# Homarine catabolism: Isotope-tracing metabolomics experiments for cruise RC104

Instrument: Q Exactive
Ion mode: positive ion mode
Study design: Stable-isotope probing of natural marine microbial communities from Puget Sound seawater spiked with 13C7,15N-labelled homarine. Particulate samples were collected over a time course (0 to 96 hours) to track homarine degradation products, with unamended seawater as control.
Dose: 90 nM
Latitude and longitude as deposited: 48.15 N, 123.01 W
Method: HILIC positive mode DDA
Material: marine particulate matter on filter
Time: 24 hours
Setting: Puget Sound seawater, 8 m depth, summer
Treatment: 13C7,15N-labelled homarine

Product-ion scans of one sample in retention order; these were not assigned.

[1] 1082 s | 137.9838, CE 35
++++ (above 50% of base peak): m/z 96.958
+++ (20-50%): m/z 114.968 95.061

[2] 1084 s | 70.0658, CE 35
++++ (above 50% of base peak): m/z 70.066
++ (5-20%): m/z 53.039
+ (below 5%): m/z 68.050

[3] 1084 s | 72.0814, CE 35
++++ (above 50% of base peak): m/z 72.081
++ (5-20%): m/z 55.055 57.058
+ (below 5%): m/z 53.039 56.050

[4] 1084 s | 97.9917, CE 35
++++ (above 50% of base peak): m/z 56.966

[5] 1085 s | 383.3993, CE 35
++++ (above 50% of base peak): m/z 128.954 320.908 239.732 103.094 193.236 136.941 193.092

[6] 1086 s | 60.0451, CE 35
++++ (above 50% of base peak): m/z 60.045
++ (5-20%): m/z 60.065

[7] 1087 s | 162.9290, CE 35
++++ (above 50% of base peak): m/z 136.950
++ (5-20%): m/z 162.929 89.060 57.071 62.982 105.034 55.055
+ (below 5%): m/z 154.960 101.097 107.071 121.958

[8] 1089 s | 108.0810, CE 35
++++ (above 50% of base peak): m/z 108.081
+ (below 5%): m/z 66.716 83.456 63.562 70.776 106.560 55.827 61.506

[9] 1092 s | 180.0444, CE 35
++++ (above 50% of base peak): m/z 134.012
+++ (20-50%): m/z 116.002 56.966 174.985 152.023 97.992
++ (5-20%): m/z 156.987 157.028
+ (below 5%): m/z 139.018 125.991 84.043

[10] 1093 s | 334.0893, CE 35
++++ (above 50% of base peak): m/z 288.058 306.068
+++ (20-50%): m/z 128.954 310.915
++ (5-20%): m/z 215.959 311.073 286.042 215.946 329.084 292.904 304.052
+ (below 5%): m/z 301.996 249.991 270.048 311.916 222.911 303.054 177.957

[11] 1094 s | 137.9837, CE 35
++++ (above 50% of base peak): m/z 96.958
+++ (20-50%): m/z 114.968 95.061 105.038

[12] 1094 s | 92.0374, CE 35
++++ (above 50% of base peak): m/z 52.019
+++ (20-50%): m/z 65.027 79.076
++ (5-20%): m/z 57.026

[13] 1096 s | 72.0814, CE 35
++++ (above 50% of base peak): m/z 72.081
+++ (20-50%): m/z 55.055
++ (5-20%): m/z 57.058
+ (below 5%): m/z 53.039

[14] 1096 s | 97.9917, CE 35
++++ (above 50% of base peak): m/z 56.966

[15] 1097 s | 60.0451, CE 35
++++ (above 50% of base peak): m/z 60.045
++ (5-20%): m/z 60.064

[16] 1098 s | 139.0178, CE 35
++++ (above 50% of base peak): m/z 56.966
++ (5-20%): m/z 116.002 97.992 134.013 75.993 61.051 58.896 86.961

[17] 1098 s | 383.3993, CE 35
++++ (above 50% of base peak): m/z 128.954 226.991 121.041 193.134 289.054 350.724 359.113 113.959

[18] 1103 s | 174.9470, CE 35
++++ (above 50% of base peak): m/z 174.947
+ (below 5%): m/z 128.055 121.990 50.919

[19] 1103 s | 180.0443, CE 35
++++ (above 50% of base peak): m/z 134.013 116.002
+++ (20-50%): m/z 56.966 174.985 152.023 156.987
++ (5-20%): m/z 97.992 157.029 139.018
+ (below 5%): m/z 175.039 105.849 82.898 159.088 52.920

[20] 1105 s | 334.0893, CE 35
++++ (above 50% of base peak): m/z 288.057 306.068
+++ (20-50%): m/z 128.954 310.916
++ (5-20%): m/z 311.074 286.042 329.083 112.880
+ (below 5%): m/z 222.911 304.053 104.985 272.023 56.965 128.033 79.063 153.090 63.062

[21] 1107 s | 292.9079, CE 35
++++ (above 50% of base peak): m/z 128.954
+++ (20-50%): m/z 292.907
++ (5-20%): m/z 288.057 226.937
+ (below 5%): m/z 151.887 79.014

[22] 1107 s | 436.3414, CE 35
++++ (above 50% of base peak): m/z 149.024
+++ (20-50%): m/z 128.953 410.839 350.673 203.860 287.150 183.956 152.051 195.239 221.243

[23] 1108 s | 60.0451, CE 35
++++ (above 50% of base peak): m/z 60.045
++ (5-20%): m/z 60.065
+ (below 5%): m/z 60.082

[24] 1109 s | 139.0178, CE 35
++++ (above 50% of base peak): m/z 56.966
+++ (20-50%): m/z 134.013
++ (5-20%): m/z 116.002 127.911 97.992 109.988

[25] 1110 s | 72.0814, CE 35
++++ (above 50% of base peak): m/z 72.082
++ (5-20%): m/z 55.055 57.058
+ (below 5%): m/z 56.050

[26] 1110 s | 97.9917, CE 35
++++ (above 50% of base peak): m/z 56.966

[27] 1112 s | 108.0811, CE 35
++++ (above 50% of base peak): m/z 108.081
+ (below 5%): m/z 68.910 99.936

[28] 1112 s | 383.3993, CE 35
++++ (above 50% of base peak): m/z 215.986
+++ (20-50%): m/z 215.974 128.954
++ (5-20%): m/z 272.178 283.253 241.855 270.921 84.112 196.202 164.201 62.888

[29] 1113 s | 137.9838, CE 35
++++ (above 50% of base peak): m/z 96.958 114.968 95.061
+++ (20-50%): m/z 80.925 82.962 53.036

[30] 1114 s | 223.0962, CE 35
++++ (above 50% of base peak): m/z 170.925 196.938 188.936
+++ (20-50%): m/z 149.023
++ (5-20%): m/z 214.949 176.982 164.921 211.952 177.055
+ (below 5%): m/z 78.970 171.956 105.145 63.981 50.080 63.964

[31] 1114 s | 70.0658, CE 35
++++ (above 50% of base peak): m/z 70.066
++ (5-20%): m/z 53.039
+ (below 5%): m/z 68.050

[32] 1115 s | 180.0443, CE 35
++++ (above 50% of base peak): m/z 134.013 174.985 116.002
+++ (20-50%): m/z 56.966 152.023
++ (5-20%): m/z 97.992 156.987 157.029 174.998 139.018
+ (below 5%): m/z 156.975 62.982 114.870 174.015

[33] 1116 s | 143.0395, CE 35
++++ (above 50% of base peak): m/z 120.024
++ (5-20%): m/z 97.008 138.034 143.040 100.113
+ (below 5%): m/z 95.050 115.971 88.953 128.896 92.123 102.013

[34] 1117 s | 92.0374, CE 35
++++ (above 50% of base peak): m/z 52.019
+++ (20-50%): m/z 65.027
++ (5-20%): m/z 52.953 68.896

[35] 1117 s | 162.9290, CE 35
++++ (above 50% of base peak): m/z 136.950
++ (5-20%): m/z 162.929 89.060 57.071 62.983 105.034
+ (below 5%): m/z 154.960 107.071 101.097 55.055

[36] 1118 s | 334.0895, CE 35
++++ (above 50% of base peak): m/z 288.057 306.068
+++ (20-50%): m/z 128.954 310.915
++ (5-20%): m/z 286.043 304.053 329.084 311.074 270.048 292.905 311.044 308.885
+ (below 5%): m/z 94.064 327.124 222.911 74.063 50.008 82.890

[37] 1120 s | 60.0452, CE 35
++++ (above 50% of base peak): m/z 60.045
++ (5-20%): m/z 60.065

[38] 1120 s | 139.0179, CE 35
++++ (above 50% of base peak): m/z 56.966
+++ (20-50%): m/z 116.002 97.992
++ (5-20%): m/z 134.012 87.919

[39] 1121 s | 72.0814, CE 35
++++ (above 50% of base peak): m/z 72.081
+++ (20-50%): m/z 55.055
++ (5-20%): m/z 57.058
+ (below 5%): m/z 56.050 53.039

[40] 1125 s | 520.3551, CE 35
++++ (above 50% of base peak): m/z 363.172 251.047 307.109 419.235
+++ (20-50%): m/z 162.993 227.014 128.953 122.020 213.083 226.997 96.083 66.026 265.218

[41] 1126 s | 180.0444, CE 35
++++ (above 50% of base peak): m/z 134.013 116.002
+++ (20-50%): m/z 56.966 174.985 152.023
++ (5-20%): m/z 156.987 97.992 157.029 139.018
+ (below 5%): m/z 175.039 172.213 107.061 81.093 101.100

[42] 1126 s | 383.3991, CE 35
++++ (above 50% of base peak): m/z 214.958
++ (5-20%): m/z 159.856 158.110 257.951 60.990 219.168

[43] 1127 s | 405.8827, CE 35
++++ (above 50% of base peak): m/z 294.888 268.908 320.867
+++ (20-50%): m/z 139.126 379.351 71.009 341.902 102.007

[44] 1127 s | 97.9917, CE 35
++++ (above 50% of base peak): m/z 56.966

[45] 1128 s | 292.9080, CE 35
++++ (above 50% of base peak): m/z 128.954
+++ (20-50%): m/z 292.907 288.058
++ (5-20%): m/z 226.936 226.990
+ (below 5%): m/z 271.116 92.089

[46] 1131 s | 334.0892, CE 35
++++ (above 50% of base peak): m/z 288.057 306.068
+++ (20-50%): m/z 215.868 128.954 310.915
++ (5-20%): m/z 311.074 286.042 304.053 329.085 222.912 292.905
+ (below 5%): m/z 301.999 327.399 311.041 292.324 56.965 67.000 253.986

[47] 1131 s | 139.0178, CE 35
++++ (above 50% of base peak): m/z 56.966
++ (5-20%): m/z 134.013 97.992 116.002 69.969 69.908 105.984

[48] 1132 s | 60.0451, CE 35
++++ (above 50% of base peak): m/z 60.045
++ (5-20%): m/z 60.065

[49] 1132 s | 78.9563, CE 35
++++ (above 50% of base peak): m/z 78.956 63.998
+++ (20-50%): m/z 66.693 59.943 64.058 75.700 58.656 72.539 69.494 51.524

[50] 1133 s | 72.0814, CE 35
++++ (above 50% of base peak): m/z 72.081
+++ (20-50%): m/z 55.055
++ (5-20%): m/z 57.058
+ (below 5%): m/z 56.050 53.039

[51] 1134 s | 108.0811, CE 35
++++ (above 50% of base peak): m/z 108.081
+ (below 5%): m/z 75.637 55.991 54.805 60.758 74.533 95.143 64.737 54.637 54.179 62.499 82.241

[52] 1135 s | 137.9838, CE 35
++++ (above 50% of base peak): m/z 96.958 114.968
+++ (20-50%): m/z 95.061 98.875 82.048 135.019 101.117 99.019 52.932

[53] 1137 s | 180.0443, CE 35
++++ (above 50% of base peak): m/z 134.013 174.985
+++ (20-50%): m/z 116.002 56.966 156.987 152.023
++ (5-20%): m/z 97.992 157.028
+ (below 5%): m/z 139.018 76.035 60.992 121.028 76.032 101.092 72.908

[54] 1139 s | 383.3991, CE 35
++++ (above 50% of base peak): m/z 288.725 222.912 236.133 138.043 102.048 190.982 117.921

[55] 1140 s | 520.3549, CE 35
++++ (above 50% of base peak): m/z 363.172 307.109 251.047 419.234 475.298
+++ (20-50%): m/z 57.071 357.072 128.954 51.079 379.159 362.924 417.260 361.009 514.463 141.072 132.824 180.142 52.036

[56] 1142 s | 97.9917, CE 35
++++ (above 50% of base peak): m/z 56.966

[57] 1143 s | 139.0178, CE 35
++++ (above 50% of base peak): m/z 56.966
++ (5-20%): m/z 134.013 97.992 116.003 69.948 98.097

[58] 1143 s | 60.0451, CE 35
++++ (above 50% of base peak): m/z 60.045
+ (below 5%): m/z 60.082 60.067

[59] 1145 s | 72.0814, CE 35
++++ (above 50% of base peak): m/z 72.082
++ (5-20%): m/z 55.055 57.058

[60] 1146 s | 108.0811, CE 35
++++ (above 50% of base peak): m/z 108.081
+ (below 5%): m/z 56.973 81.045 56.025 52.018
